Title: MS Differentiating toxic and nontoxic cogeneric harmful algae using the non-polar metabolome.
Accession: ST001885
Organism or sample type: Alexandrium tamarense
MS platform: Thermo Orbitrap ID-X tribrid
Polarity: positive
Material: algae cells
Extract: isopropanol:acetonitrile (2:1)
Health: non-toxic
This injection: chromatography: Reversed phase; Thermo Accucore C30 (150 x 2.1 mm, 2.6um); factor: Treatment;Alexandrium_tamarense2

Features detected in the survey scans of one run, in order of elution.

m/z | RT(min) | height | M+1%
385.343 | 2.09 | 6.1e5 | -
587.321 | 2.10 | 1.6e6 | 44
415.212 | 2.10 | 7.5e5 | -
671.272 | 2.10 | 6.4e5 | 55
285.290 | 2.11 | 5.2e6 | 20
641.188 | 2.11 | 2.2e6 | 33
589.319 | 2.11 | 1.8e6 | 39
701.246 | 2.11 | 1.7e6 | 51
512.416 | 2.11 | 1.2e6 | 23
532.384 | 2.11 | 1.0e6 | 31
634.470 | 2.11 | 8.6e5 | -
635.467 | 2.12 | 3.1e6 | 30
626.426 | 2.12 | 2.7e6 | 42
653.477 | 2.12 | 1.4e6 | 53
630.511 | 2.12 | 1.1e6 | 30
468.389 | 2.12 | 1.1e6 | -
734.502 | 2.12 | 8.0e5 | -
648.522 | 2.12 | 7.6e5 | 31
735.498 | 2.12 | 3.1e6 | 49
730.543 | 2.12 | 1.4e6 | 44
774.515 | 2.13 | 1.3e6 | 49
774.557 | 2.13 | 1.2e6 | 42
424.363 | 2.13 | 1.1e6 | 18
818.584 | 2.13 | 7.2e5 | 34
576.332 | 2.13 | 6.8e5 | 60
730.531 | 2.14 | 2.1e6 | 33
618.379 | 2.14 | 1.5e6 | 47
531.274 | 2.14 | 1.2e6 | 32
548.301 | 2.14 | 1.1e6 | 39
854.543 | 2.14 | 9.6e5 | 30
930.579 | 2.14 | 9.2e5 | 77
381.336 | 2.14 | 8.3e5 | 28
834.533 | 2.14 | 7.8e5 | -
632.395 | 2.14 | 6.2e5 | -
835.529 | 2.15 | 2.5e6 | 66
870.572 | 2.15 | 2.0e6 | 46
830.574 | 2.15 | 1.5e6 | 55
590.351 | 2.15 | 8.7e5 | 28
446.307 | 2.15 | 6.7e5 | 29
744.505 | 2.16 | 4.4e6 | 44
732.484 | 2.16 | 4.3e6 | 56
1278.745 | 2.16 | 3.2e6 | 93
686.505 | 2.16 | 3.2e6 | 36
1055.622 | 2.16 | 1.4e6 | 73
535.321 | 2.16 | 1.2e6 | 45
848.585 | 2.16 | 1.1e6 | 64
853.540 | 2.16 | 1.1e6 | -
630.379 | 2.16 | 8.6e5 | 63
571.342 | 2.16 | 8.3e5 | 51
704.452 | 2.16 | 8.1e5 | 39
755.520 | 2.16 | 7.7e5 | 52
914.598 | 2.16 | 7.0e5 | 66
842.541 | 2.16 | 6.3e5 | 45
481.786 | 2.16 | 6.3e5 | 34
642.479 | 2.17 | 4.2e6 | 33
403.284 | 2.17 | 3.7e6 | 30
311.237 | 2.17 | 1.3e6 | 20
1283.701 | 2.17 | 1.0e6 | 74
1284.687 | 2.17 | 9.0e5 | 81
659.287 | 2.17 | 7.9e5 | -
880.509 | 2.17 | 7.4e5 | 41
312.363 | 2.17 | 7.3e5 | -
352.321 | 2.17 | 6.6e5 | 34
675.401 | 2.17 | 6.4e5 | -
738.426 | 2.18 | 5.4e6 | 41
598.453 | 2.18 | 4.7e6 | 37
637.305 | 2.18 | 2.8e6 | 39
409.379 | 2.18 | 1.1e6 | 35
504.390 | 2.18 | 1.0e6 | -
603.408 | 2.18 | 6.7e5 | -
554.426 | 2.19 | 4.8e6 | 29
510.364 | 2.19 | 1.0e6 | 32
826.545 | 2.19 | 8.8e5 | 79
848.558 | 2.19 | 8.7e5 | 82
642.458 | 2.19 | 7.9e5 | 37
559.382 | 2.19 | 7.6e5 | -
804.532 | 2.19 | 6.6e5 | 98
331.284 | 2.19 | 6.3e5 | -
656.452 | 2.20 | 4.4e6 | 39
435.395 | 2.20 | 3.1e6 | 22
510.400 | 2.20 | 2.6e6 | 26
609.198 | 2.20 | 1.9e6 | 39
962.547 | 2.20 | 1.9e6 | 49
353.389 | 2.20 | 1.6e6 | 27
669.256 | 2.20 | 1.4e6 | 47
964.563 | 2.20 | 1.3e6 | 61
758.472 | 2.20 | 1.2e6 | 39
369.348 | 2.20 | 9.7e5 | -
782.519 | 2.20 | 7.5e5 | 57
614.484 | 2.20 | 6.7e5 | 28
658.510 | 2.20 | 6.5e5 | 42
584.416 | 2.21 | 4.3e6 | 33
356.316 | 2.21 | 2.5e6 | 19
980.558 | 2.21 | 2.1e6 | 59
516.389 | 2.21 | 1.5e6 | 34
640.204 | 2.21 | 1.3e6 | 33
515.355 | 2.21 | 1.0e6 | 28
623.178 | 2.21 | 7.7e5 | -
333.240 | 2.21 | 6.3e5 | -
348.203 | 2.22 | 2.8e6 | -
868.509 | 2.22 | 2.7e6 | 49
466.374 | 2.22 | 1.9e6 | 24
615.404 | 2.22 | 1.6e6 | 45
523.374 | 2.22 | 1.5e6 | 34
279.232 | 2.22 | 1.3e6 | 22
844.557 | 2.22 | 1.3e6 | 53
398.363 | 2.22 | 7.8e5 | 20
339.289 | 2.22 | 7.2e5 | -
369.384 | 2.22 | 6.8e5 | 25
351.253 | 2.23 | 1.3e6 | 23
422.348 | 2.23 | 8.6e5 | 25
471.329 | 2.23 | 8.4e5 | -
880.593 | 2.23 | 8.0e5 | 68
570.458 | 2.23 | 7.2e5 | -
439.378 | 2.23 | 6.3e5 | 30
1046.771 | 2.23 | 6.3e5 | 56
519.408 | 2.24 | 2.8e6 | -
666.458 | 2.24 | 1.7e6 | 36
526.431 | 2.24 | 8.2e5 | -
427.303 | 2.24 | 7.8e5 | -
484.436 | 2.24 | 7.0e5 | 43
400.378 | 2.24 | 6.5e5 | -
442.389 | 2.24 | 6.3e5 | -
894.573 | 2.24 | 6.1e5 | -
664.419 | 2.24 | 6.1e5 | 57
456.405 | 2.24 | 6.0e5 | 36
774.552 | 2.24 | 3.6e6 | 50
772.521 | 2.24 | 2.2e6 | 47
430.389 | 2.24 | 8.3e5 | -
482.405 | 2.24 | 6.9e5 | 26
1729.149 | 2.24 | 6.3e5 | 142
868.557 | 2.25 | 5.2e6 | 58
882.609 | 2.25 | 3.2e6 | 51
680.473 | 2.25 | 2.2e6 | 44
756.456 | 2.25 | 1.2e6 | 28
816.490 | 2.25 | 1.2e6 | 56
770.541 | 2.25 | 1.1e6 | 41
882.573 | 2.25 | 8.9e5 | 56
910.604 | 2.25 | 8.1e5 | 52
694.489 | 2.25 | 7.1e5 | 50
805.450 | 2.25 | 6.1e5 | -
803.434 | 2.26 | 1.1e6 | 44
798.480 | 2.26 | 7.8e5 | 57
802.547 | 2.26 | 7.0e5 | 53
381.420 | 2.27 | 4.6e6 | 22
892.555 | 2.27 | 3.2e6 | 49
896.588 | 2.27 | 2.5e6 | 54
676.500 | 2.27 | 8.7e5 | 41
647.440 | 2.27 | 6.9e5 | 98
438.379 | 2.27 | 6.7e5 | -
570.379 | 2.27 | 6.6e5 | 36
682.489 | 2.28 | 8.3e5 | 36
669.454 | 2.28 | 8.0e5 | 48
386.327 | 2.28 | 6.1e5 | -
289.216 | 2.29 | 2.2e6 | 18
818.505 | 2.29 | 2.2e6 | 45
786.536 | 2.29 | 1.7e6 | 56
487.795 | 2.29 | 1.6e6 | 58
488.794 | 2.29 | 1.4e6 | 54
625.428 | 2.29 | 9.1e5 | 60
848.588 | 2.29 | 7.1e5 | -
500.395 | 2.29 | 6.4e5 | -
407.436 | 2.30 | 8.1e5 | 28
402.300 | 2.30 | 7.4e5 | -
603.415 | 2.30 | 6.7e5 | 88
772.536 | 2.31 | 2.6e6 | 52
990.579 | 2.31 | 1.6e6 | 63
802.510 | 2.31 | 1.1e6 | 47
581.401 | 2.31 | 8.8e5 | 58
574.371 | 2.31 | 7.7e5 | -
495.802 | 2.31 | 7.6e5 | 100
852.562 | 2.31 | 7.6e5 | 62
502.810 | 2.31 | 7.3e5 | 55
714.390 | 2.31 | 6.9e5 | 42
784.469 | 2.31 | 6.2e5 | -
559.388 | 2.31 | 6.1e5 | -
805.450 | 2.32 | 3.2e6 | 41
1008.589 | 2.32 | 2.3e6 | 65
790.547 | 2.32 | 1.8e6 | 43
800.495 | 2.32 | 1.7e6 | 58
992.594 | 2.32 | 1.6e6 | 61
784.557 | 2.32 | 1.6e6 | 36
823.461 | 2.32 | 1.3e6 | 30
620.393 | 2.32 | 1.3e6 | 23
807.466 | 2.32 | 1.2e6 | 46
501.811 | 2.32 | 9.0e5 | 49
602.426 | 2.32 | 7.3e5 | 42
838.547 | 2.33 | 5.0e6 | 56
427.303 | 2.33 | 3.1e6 | 25
872.589 | 2.33 | 1.3e6 | 64
667.418 | 2.33 | 1.3e6 | 43
494.803 | 2.33 | 1.1e6 | 39
662.463 | 2.33 | 9.3e5 | 41
537.375 | 2.33 | 7.9e5 | 74
904.592 | 2.33 | 7.7e5 | -
878.599 | 2.33 | 7.3e5 | -
628.500 | 2.33 | 6.8e5 | 34
405.213 | 2.33 | 6.8e5 | -
890.599 | 2.33 | 6.6e5 | -
387.311 | 2.33 | 6.4e5 | -
